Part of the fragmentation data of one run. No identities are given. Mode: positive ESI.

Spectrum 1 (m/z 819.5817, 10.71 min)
{"peaks": [[226.954, 647], [227.956, 575], [228.022, 410], [239.241, 402], [297.998, 453], [309.820, 388], [362.925, 374], [430.905, 352], [497.308, 999], [498.313, 496], [676.431, 367], [747.499, 367], [815.569, 410], [817.589, 388]]}

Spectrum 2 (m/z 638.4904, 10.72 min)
{"peaks": [[143.938, 181], [158.965, 216], [185.141, 223], [226.951, 999], [228.959, 313], [243.188, 191], [362.924, 233], [430.918, 226], [498.896, 212], [569.302, 226], [634.471, 279], [635.478, 699], [636.444, 219], [636.481, 515]]}

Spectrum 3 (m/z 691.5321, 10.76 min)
{"peaks": [[159.032, 340], [217.021, 500], [313.153, 265], [420.443, 335], [431.094, 270], [530.894, 305], [558.107, 280], [565.594, 305], [624.773, 594], [625.778, 999], [645.143, 260], [651.808, 290], [688.724, 380], [689.800, 330]]}

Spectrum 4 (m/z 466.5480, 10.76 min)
{"peaks": [[227.043, 683], [251.910, 736], [266.064, 771], [282.935, 999], [317.138, 999], [319.290, 859], [320.992, 701], [352.952, 753], [397.271, 701], [399.360, 859], [431.090, 701], [463.480, 683], [463.519, 999], [464.719, 841]]}

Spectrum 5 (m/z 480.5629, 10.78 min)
{"peaks": [[106.977, 465], [158.995, 455], [212.158, 415], [232.179, 623], [243.997, 761], [256.319, 465], [313.173, 415], [368.217, 386], [433.534, 445], [440.243, 396], [441.385, 999], [447.366, 396], [449.836, 603], [477.295, 514]]}

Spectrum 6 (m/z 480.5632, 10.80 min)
{"peaks": [[166.082, 472], [206.085, 449], [267.055, 438], [270.330, 618], [276.994, 426], [286.318, 561], [362.333, 505], [413.132, 482], [434.322, 696], [437.875, 505], [441.390, 999], [446.369, 494], [471.694, 505], [478.344, 460]]}

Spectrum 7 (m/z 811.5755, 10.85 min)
{"peaks": [[181.049, 636], [201.040, 382], [226.952, 836], [301.090, 603], [373.109, 618], [385.182, 487], [395.279, 371], [472.226, 411], [497.310, 454], [569.327, 999], [583.341, 451], [611.378, 498], [793.535, 516], [809.534, 633]]}

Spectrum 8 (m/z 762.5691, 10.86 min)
{"peaks": [[112.010, 559], [200.951, 505], [216.918, 656], [226.952, 785], [393.316, 505], [420.805, 570], [430.924, 666], [438.516, 527], [481.285, 537], [494.566, 548], [522.591, 505], [719.426, 516], [758.436, 570], [760.959, 999]]}

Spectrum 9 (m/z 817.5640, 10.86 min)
{"peaks": [[226.949, 442], [243.216, 341], [267.282, 335], [302.110, 329], [310.837, 341], [373.105, 404], [497.305, 386], [535.293, 329], [571.339, 329], [572.351, 411], [814.564, 398], [815.071, 398], [815.501, 512], [815.565, 999]]}

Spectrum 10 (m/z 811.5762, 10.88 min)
{"peaks": [[226.952, 429], [227.046, 229], [301.088, 479], [315.103, 279], [373.113, 999], [457.210, 282], [497.308, 546], [498.308, 296], [555.306, 272], [569.328, 771], [793.529, 246], [807.537, 294], [808.549, 270], [809.532, 383]]}

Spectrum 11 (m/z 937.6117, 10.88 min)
{"peaks": [[183.019, 261], [226.952, 603], [226.981, 221], [313.270, 346], [362.922, 302], [430.913, 401], [484.373, 212], [494.556, 207], [498.895, 270], [584.430, 212], [659.363, 999], [660.350, 351], [681.348, 315], [741.490, 216]]}

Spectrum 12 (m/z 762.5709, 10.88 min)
{"peaks": [[226.948, 999], [250.148, 314], [285.219, 349], [294.949, 363], [349.294, 363], [362.921, 552], [443.900, 384], [464.214, 405], [488.868, 559], [494.553, 489], [523.593, 342], [624.525, 314], [698.717, 356], [720.390, 314]]}

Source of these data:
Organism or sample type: Cyanobacteria
Acquired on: maXis
Preparation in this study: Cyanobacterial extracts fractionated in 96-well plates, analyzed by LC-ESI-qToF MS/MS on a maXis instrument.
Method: LC-ESI-qToF MS/MS, maXis
Project: Cyanobacteria
Repository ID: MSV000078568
